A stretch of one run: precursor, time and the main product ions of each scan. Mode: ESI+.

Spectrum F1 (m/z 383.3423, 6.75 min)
mass/charge  Int. %
-------------------------
81.075       52
93.074       27
95.090       34
105.075      45
107.090      40
109.106      36
119.091      30
121.105      39
123.121      22
131.090      34
133.106      64
135.121      33
143.091      32
145.106      100
147.122      52
149.137      34
157.106      99
159.121      92
161.136      47
173.138      40
185.137      25
187.152      20
199.152      28
201.167      22
213.167      26
253.200      21
281.231      24
365.324      51

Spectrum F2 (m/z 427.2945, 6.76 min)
mass/charge  Int. %
-------------------------
85.035       6
93.077       4
95.090       6
107.090      5
109.106      4
119.091      4
121.106      5
123.123      5
133.105      4
135.123      7
144.106      4
145.105      3
149.101      100
149.136      3
150.104      7
151.081      5
159.125      3
161.136      4
163.152      3
174.106      4
175.116      9
189.132      31
190.135      4
191.112      4
201.131      3
203.147      15
424.348      4
425.334      5

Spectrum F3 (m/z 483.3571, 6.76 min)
mass/charge  Int. %
-------------------------
93.074       6
109.108      6
121.105      5
133.108      9
149.101      15
189.128      5
201.165      6
230.124      5
308.299      6
339.292      24
350.242      6
463.314      5
480.271      18
481.295      43
481.330      100

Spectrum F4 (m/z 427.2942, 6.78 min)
mass/charge  Int. %
-------------------------
107.090      6
109.106      4
121.106      5
133.106      3
135.122      6
145.108      3
147.122      4
149.100      100
149.137      3
150.102      4
151.084      3
159.121      4
161.135      4
163.152      2
171.119      3
173.136      3
174.109      3
175.116      13
176.118      3
189.132      31
190.134      4
191.111      3
201.167      3
203.148      15
203.185      3
215.184      3
335.173      3
337.207      4

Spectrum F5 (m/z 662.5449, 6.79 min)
mass/charge  Int. %
-------------------------
81.076       3
95.091       5
109.106      6
121.104      3
123.122      7
135.122      3
137.137      4
147.123      3
155.111      3
161.136      2
165.133      2
179.148      3
209.159      2
223.174      3
243.215      6
261.225      21
262.228      3
279.236      100
280.239      20
281.242      2
297.246      25
298.250      5
311.262      4
329.272      7
361.176      3
363.177      2

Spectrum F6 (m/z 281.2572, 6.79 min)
mass/charge  Int. %
-------------------------
69.076       23
79.060       27
81.075       67
83.091       38
91.059       26
93.075       46
95.091       100
97.071       20
97.106       39
105.075      35
107.090      34
109.106      62
111.085      15
119.090      36
121.106      46
123.121      36
133.106      53
135.121      46
137.101      14
137.137      16
147.121      42
149.137      26
151.116      17
161.136      30
163.153      24
175.153      21
189.168      14
245.232      16

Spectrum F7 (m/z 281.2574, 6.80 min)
mass/charge  Int. %
-------------------------
67.061       18
69.076       28
79.060       22
81.076       72
83.091       42
91.059       28
93.075       50
95.091       100
97.070       17
97.106       37
105.075      42
107.091      42
109.106      54
111.086      12
119.091      38
121.106      41
123.121      23
133.106      42
135.122      34
137.101      11
147.122      46
149.137      23
151.116      14
161.137      26
163.153      15
175.153      15
245.230      20
263.241      13

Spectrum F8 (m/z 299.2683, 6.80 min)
mass/charge  Int. %
-------------------------
67.060       17
69.076       16
79.060       19
81.075       63
83.091       48
91.060       23
93.075       41
95.091       100
97.070       16
97.106       44
105.075      31
107.090      48
109.106      73
111.085      15
111.122      13
119.090      33
121.106      50
123.122      30
133.106      48
135.122      43
137.102      13
137.136      12
147.122      42
149.137      36
161.137      30
163.153      23
175.153      21
263.241      14

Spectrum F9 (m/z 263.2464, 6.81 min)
mass/charge  Int. %
-------------------------
67.060       19
79.061       14
81.076       70
91.059       25
93.075       43
95.091       100
97.072       12
105.075      34
107.089      25
109.070      7
109.106      57
111.122      6
119.090      27
121.105      40
123.121      15
133.106      39
135.122      35
136.127      6
137.102      7
147.120      28
149.137      25
161.138      10
163.151      6
175.151      6
179.183      9
189.167      6
219.216      8
245.232      20

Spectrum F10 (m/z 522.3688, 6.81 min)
mass/charge  Int. %
-------------------------
86.102       4
104.112      23
125.004      5
184.078      100
185.081      6
258.114      3
339.293      4
504.347      4

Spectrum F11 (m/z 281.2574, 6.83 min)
mass/charge  Int. %
-------------------------
67.061       12
69.077       19
79.060       18
81.076       65
83.091       42
91.060       19
93.075       47
95.091       100
97.070       14
97.106       26
105.074      31
107.090      44
109.106      61
119.091      37
121.106      35
123.086      10
123.121      29
125.102      15
133.106      47
135.122      35
137.100      15
147.122      38
149.136      15
151.117      16
161.138      22
163.151      14
245.231      14
263.238      11

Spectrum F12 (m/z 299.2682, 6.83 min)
mass/charge  Int. %
-------------------------
67.060       14
69.076       21
79.059       16
81.076       61
83.091       49
91.060       20
93.075       40
95.091       100
97.070       14
97.106       38
105.074      27
107.090      41
109.106      62
111.085      11
111.123      13
119.090      29
121.105      52
123.122      19
133.106      49
135.121      46
137.101      11
147.122      32
149.137      37
151.116      12
161.137      24
163.152      21
175.153      13
263.240      14

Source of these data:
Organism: Mus musculus
Mass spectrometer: impact
Time: day 35 post-infection
Treatment: Trypanosoma cruzi infection (CL+Luc)
Material: feces
Extract: 50% methanol
Method: LC-MS C18 positive ESI, maXis Impact
Latitude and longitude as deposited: 32.84 N, 117.26 W
Health: Chagas disease (infected)
Infection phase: post
